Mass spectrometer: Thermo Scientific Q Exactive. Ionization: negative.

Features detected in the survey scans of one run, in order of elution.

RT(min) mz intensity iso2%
9.71 198.954 6.9e4 -
9.71 124.984 6.1e4 -
9.71 134.024 6.0e4 -
9.71 163.040 5.8e4 -
9.71 285.157 5.6e4 -
9.71 76.012 5.1e4 -
9.74 131.042 4.1e5 -
9.74 170.080 3.0e5 -
9.74 136.863 2.4e5 -
9.74 377.122 2.2e5 38
9.74 113.061 1.8e5 -
9.74 167.836 1.4e5 -
9.74 343.172 1.3e5 -
9.74 214.069 1.3e5 -
9.74 299.138 1.2e5 -
9.74 371.180 1.2e5 -
9.74 317.139 1.1e5 -
9.74 225.795 1.0e5 -
9.74 430.223 9.3e4 -
9.74 89.035 6.6e4 -
9.74 512.286 5.8e4 -
9.76 92.928 3.6e5 -
9.76 359.150 2.1e5 -
9.76 308.044 1.2e5 -
9.76 223.798 1.1e5 -
9.76 226.013 9.8e4 -
9.76 169.833 8.5e4 -
9.76 436.240 7.8e4 -
9.76 382.117 5.8e4 -
9.76 166.063 5.7e4 -
9.78 228.064 1.4e5 -
9.78 191.034 1.2e5 -
9.78 85.029 1.1e5 -
9.78 227.078 6.7e4 -
9.78 189.953 6.4e4 -
9.78 129.893 5.6e4 -
9.78 165.040 4.5e4 -
9.81 212.835 1.7e5 -
9.81 214.833 1.4e5 -
9.81 256.236 1.2e5 -
9.81 147.031 1.2e5 -
9.81 284.267 7.6e4 -
9.81 148.906 7.4e4 -
9.81 162.056 7.3e4 -
9.81 254.036 5.7e4 -
9.81 103.956 5.7e4 -
9.81 157.871 5.2e4 -
9.81 156.005 4.5e4 -
9.81 119.036 4.3e4 -
9.83 582.199 2.0e5 -
9.83 588.219 1.3e5 -
9.83 180.041 7.0e4 -
9.83 74.962 6.1e4 -
9.83 216.830 6.0e4 -
9.83 122.024 6.0e4 -
9.83 130.957 4.2e4 -
9.83 183.102 3.7e4 -
9.85 221.093 1.9e5 -
9.85 91.031 4.4e4 -
9.85 118.005 3.7e4 -
9.88 151.040 1.2e5 -
9.88 209.949 4.5e4 -
9.92 152.035 5.6e4 -
9.95 132.094 2.2e5 -
9.95 139.015 8.6e4 -
9.95 243.062 7.8e4 -
9.95 165.019 6.3e4 -
9.95 180.926 5.6e4 -
9.95 176.983 4.7e4 -
9.95 198.892 4.2e4 -
9.97 141.070 1.1e5 -
9.97 190.120 6.5e4 -
9.97 89.051 6.3e4 -
9.97 121.072 4.2e4 -
9.97 105.046 3.7e4 -
9.99 138.019 3.6e5 -
9.99 158.939 8.2e4 -
10.02 140.963 1.1e5 -
10.02 72.009 5.7e4 -
10.04 85.999 1.1e5 -
10.04 188.939 3.6e4 -
10.06 152.996 7.6e4 -
10.06 139.087 6.0e4 -
10.06 164.035 4.6e4 -
10.09 135.971 2.9e5 -
10.09 132.982 1.0e5 -
10.09 256.995 6.8e4 -
10.11 154.947 1.8e5 -
10.11 196.994 1.7e5 -
10.11 223.020 9.9e4 -
10.11 189.041 7.0e4 -
10.11 227.059 6.4e4 -
10.11 283.028 6.3e4 -
10.11 232.979 6.0e4 -
10.11 162.019 5.0e4 -
10.11 183.069 4.9e4 -
10.11 259.105 4.1e4 -
10.14 219.077 1.1e5 -
10.14 235.072 1.1e5 -
10.14 124.984 8.4e4 -
10.14 299.006 7.8e4 -
10.14 236.992 4.6e4 -
10.14 168.030 4.2e4 -
10.14 278.000 4.0e4 -
10.14 217.104 3.7e4 -
10.16 165.022 6.3e4 -
10.16 122.025 6.2e4 -
10.16 219.007 4.9e4 -
10.16 189.954 4.8e4 -
10.18 196.025 1.7e5 -
10.18 87.020 1.6e5 -
10.18 214.083 6.2e4 -
10.18 221.030 5.6e4 -
10.18 91.031 5.1e4 -
10.18 192.041 4.4e4 -
10.18 174.056 4.3e4 -
10.18 123.020 3.9e4 -
10.18 124.051 3.8e4 -
10.21 123.048 1.6e5 -
10.21 200.023 9.4e4 -
10.21 137.024 9.4e4 -
10.21 84.009 5.3e4 -
10.21 194.955 3.9e4 -
10.21 78.919 3.8e4 -
10.23 117.019 3.1e5 -
10.23 354.102 7.1e4 -
10.23 101.981 5.7e4 -
10.23 228.038 3.7e4 -
10.23 112.015 3.6e4 -
10.25 168.066 3.3e5 -
10.25 131.137 2.8e5 -
10.25 215.065 2.0e5 -
10.25 143.071 1.4e5 -
10.25 169.833 1.0e5 -
10.25 136.862 8.5e4 -
10.25 399.142 7.6e4 -
10.25 254.143 7.5e4 -
10.25 274.096 7.2e4 -
10.25 88.997 7.1e4 -
10.25 441.152 6.8e4 -
10.25 254.076 6.7e4 -
10.25 157.872 6.7e4 -
10.25 123.858 5.0e4 -
10.25 192.105 4.8e4 -
10.25 181.035 4.4e4 -
10.25 172.142 4.3e4 -
10.25 138.860 3.9e4 -
10.28 134.866 4.1e5 -
10.28 285.157 3.8e5 -
10.28 359.150 3.6e5 -
10.28 188.046 3.3e5 -
10.28 336.148 2.8e5 -
10.28 170.080 2.7e5 -
10.28 338.164 2.2e5 -
10.28 204.055 2.2e5 -
10.28 430.223 2.0e5 -
10.28 269.121 1.5e5 -
10.28 228.064 1.5e5 -
10.28 314.155 1.3e5 -
10.28 214.069 1.1e5 -
10.28 299.138 1.1e5 -
10.28 377.122 1.1e5 -
10.28 365.167 1.1e5 -
10.28 167.836 1.1e5 -
10.28 294.093 1.0e5 -
10.28 308.045 1.0e5 -
10.28 221.018 9.0e4 -
10.28 150.002 8.7e4 -
10.28 267.090 8.7e4 -
10.28 117.056 8.0e4 -
10.28 423.286 7.7e4 -
10.28 148.906 7.5e4 -
10.28 355.093 7.5e4 -
10.28 470.215 6.9e4 -
10.28 512.226 6.8e4 -
10.28 248.054 6.6e4 -
10.28 425.175 6.3e4 -
10.28 309.170 5.8e4 -
10.28 327.181 5.8e4 -
10.28 128.045 5.4e4 -
10.28 264.032 5.2e4 -
10.28 171.020 4.8e4 -
10.28 436.240 4.6e4 -
10.28 124.004 4.0e4 -
10.30 286.088 2.5e5 -
10.30 317.139 2.2e5 -
10.30 219.020 1.9e5 -
10.30 233.056 1.8e5 -
10.30 224.803 1.5e5 -
10.30 414.246 1.5e5 -
10.30 227.075 1.2e5 -
10.30 149.944 1.1e5 -
10.30 251.111 8.6e4 -
10.30 379.118 7.5e4 -
10.30 222.021 7.4e4 -
10.30 448.196 7.0e4 -
10.30 159.066 6.3e4 -
10.30 173.957 6.2e4 -
10.32 343.172 2.8e5 16
10.32 306.049 2.5e5 -
10.32 192.958 1.2e5 -
10.32 323.156 1.1e5 -
10.32 157.872 8.5e4 -
10.32 120.020 8.3e4 -
10.32 370.079 7.5e4 -
10.32 150.948 7.1e4 -
10.32 212.834 5.6e4 -
10.32 221.800 4.9e4 -
10.34 77.015 2.4e5 -
10.34 146.045 2.0e5 -
10.34 155.874 1.8e5 -
10.34 150.056 1.4e5 -
10.34 252.083 1.2e5 -
10.34 121.014 1.1e5 -
10.34 161.035 9.0e4 -
10.34 114.019 8.0e4 -
10.34 273.099 6.3e4 -
10.34 168.030 5.5e4 -
10.34 227.985 5.0e4 -
10.34 187.107 4.6e4 -
10.34 208.110 4.2e4 -
10.37 93.046 4.2e5 -
10.37 94.925 2.3e5 -
10.37 328.069 8.8e4 -
10.37 145.050 8.1e4 -
10.37 129.929 6.5e4 -
10.37 186.077 4.7e4 -
10.39 246.066 2.2e5 -
10.39 118.969 1.0e5 -
10.39 95.980 8.8e4 -
10.39 246.981 6.1e4 -
10.39 112.040 6.1e4 -
10.39 165.022 5.1e4 -
10.39 128.036 4.9e4 -
10.39 271.047 4.1e4 -
10.39 299.183 3.8e4 -
10.39 190.121 3.7e4 -
10.41 146.908 2.5e5 -
10.41 147.946 1.9e5 -
10.41 120.016 1.3e5 -
10.41 88.004 1.2e5 -
10.41 354.102 6.3e4 -
10.41 126.056 5.5e4 -
10.41 192.030 4.3e4 -
10.41 141.030 4.3e4 -
10.41 108.937 4.3e4 -
10.41 120.987 4.2e4 -
10.41 105.955 3.7e4 -
10.44 103.040 3.3e5 -
10.44 74.024 1.8e5 -
10.44 105.979 6.3e4 -
10.44 96.009 6.0e4 -
10.44 180.926 5.5e4 -
10.44 222.936 5.0e4 -
10.44 105.960 4.1e4 -
10.44 89.051 4.0e4 -
10.44 88.998 4.0e4 -
10.46 92.928 3.1e5 -
10.46 128.072 2.8e5 73
10.46 77.015 1.9e5 -
10.46 176.981 8.2e4 -
10.46 225.169 7.6e4 -
10.46 156.965 5.8e4 -
10.46 135.956 3.6e4 -
10.48 116.972 2.6e5 -
10.48 122.025 7.8e4 -
10.48 162.960 6.6e4 -
10.48 189.041 5.4e4 -
10.48 167.071 4.9e4 -
10.48 159.015 3.8e4 -
10.51 74.962 5.9e4 -
10.51 115.007 3.8e4 -
10.51 91.031 3.6e4 -
10.53 199.055 3.0e5 -
10.53 151.061 1.5e5 -
10.53 147.986 1.3e5 -
10.55 286.078 9.5e4 -
10.55 156.078 6.7e4 -
10.55 131.994 4.7e4 -
10.55 294.000 3.8e4 -
10.58 175.984 1.7e5 -
10.58 244.031 8.8e4 -
10.58 301.120 7.6e4 -
10.60 101.061 2.9e5 -
10.60 213.015 4.5e4 -
10.60 232.026 4.2e4 -
10.62 158.939 6.7e4 -
10.62 102.019 5.7e4 -
10.62 264.022 5.4e4 -
10.65 149.043 1.4e5 -
10.65 100.040 1.3e5 -
10.65 319.077 6.1e4 -
10.67 147.985 1.9e5 -
10.67 306.033 9.2e4 -
10.67 290.055 9.0e4 -
10.67 188.036 8.5e4 -
10.67 222.012 7.0e4 -
10.67 324.006 4.4e4 -
10.72 148.100 1.6e5 -
10.72 90.971 1.2e5 -
10.72 123.989 1.1e5 -
10.72 204.970 8.9e4 -
10.74 181.009 1.7e5 -
10.77 188.939 5.5e4 -
10.79 180.926 5.7e4 -
10.79 207.999 4.5e4 -
10.86 332.145 3.5e5 -
10.86 206.002 1.4e5 -
10.89 270.039 5.3e4 -
10.91 233.021 1.6e5 -
10.91 176.093 5.0e4 -
10.96 346.025 3.6e4 -
10.99 141.071 1.0e5 -
10.99 217.106 3.6e4 -
11.11 127.001 9.5e4 -
11.18 77.015 1.0e5 -
11.18 240.964 4.6e4 -
11.18 219.977 3.6e4 -
11.21 143.991 1.5e5 -
11.21 256.995 1.2e5 -
11.21 141.070 1.1e5 -
11.23 223.020 1.3e5 -
11.23 381.009 4.2e4 -
11.23 322.967 4.1e4 -
11.23 338.998 4.0e4 -
11.23 176.983 3.8e4 -
11.26 140.964 7.6e4 -
11.26 130.041 6.5e4 -
11.33 140.963 1.2e5 -
11.33 193.911 5.6e4 -
11.40 265.044 3.6e5 -
11.40 77.015 1.1e5 -
11.40 459.108 4.9e4 -
11.43 202.048 2.7e5 -
11.43 140.964 1.3e5 -
11.43 141.071 1.1e5 -
11.43 130.135 7.8e4 -
11.43 361.140 6.1e4 -
11.43 217.106 5.7e4 -
11.43 278.043 5.4e4 -
11.43 211.882 4.4e4 -
11.43 235.973 3.8e4 -
11.43 74.988 3.7e4 -
11.45 234.976 2.6e5 35
11.45 344.072 1.2e5 -
11.45 278.034 9.6e4 -
11.45 143.021 7.6e4 -
11.45 216.901 7.0e4 -
11.45 276.054 5.7e4 -
11.45 148.970 4.5e4 -
11.45 200.934 3.6e4 -
11.47 338.056 2.0e5 -
11.47 284.051 1.3e5 -
11.47 420.059 8.4e4 -
11.47 94.972 7.1e4 -
11.47 360.038 6.4e4 -
11.47 374.992 5.8e4 -
11.47 115.004 5.4e4 -
11.47 218.999 4.9e4 -
11.47 356.028 3.9e4 -
11.50 124.984 1.8e5 -
11.50 141.070 1.3e5 -
11.50 322.078 1.2e5 -
11.50 283.028 1.1e5 -
11.50 217.104 7.4e4 -
11.50 184.032 5.9e4 -
11.50 147.022 4.5e4 -
11.52 202.987 4.2e4 -
11.55 202.026 4.2e5 8
11.55 299.006 1.8e5 -
11.55 220.996 1.4e5 -
11.55 236.992 7.8e4 -
11.55 359.015 5.4e4 -
11.57 314.946 5.4e4 -
11.57 122.024 4.7e4 -
11.57 162.019 4.6e4 -
11.57 404.081 3.9e4 -
11.59 77.015 1.3e5 -
11.59 236.024 7.0e4 -
11.59 213.013 6.3e4 -
11.62 254.170 3.7e5 -
11.62 146.046 2.7e5 -
11.62 132.982 2.0e5 -
11.62 380.163 1.1e5 -
11.62 134.061 1.1e5 -
11.62 383.138 1.0e5 -
11.62 181.063 7.7e4 -
11.62 156.121 6.9e4 -
11.62 320.047 6.3e4 -
11.62 181.014 5.9e4 -
11.62 217.836 4.7e4 -
11.62 278.064 4.4e4 -
11.62 215.129 4.1e4 -
11.64 116.032 3.8e5 -
11.64 281.039 3.1e5 -
11.64 163.040 2.9e5 -
11.64 116.035 2.8e5 -
11.64 278.000 2.7e5 -
11.64 199.055 2.6e5 -
11.64 93.034 1.8e5 -
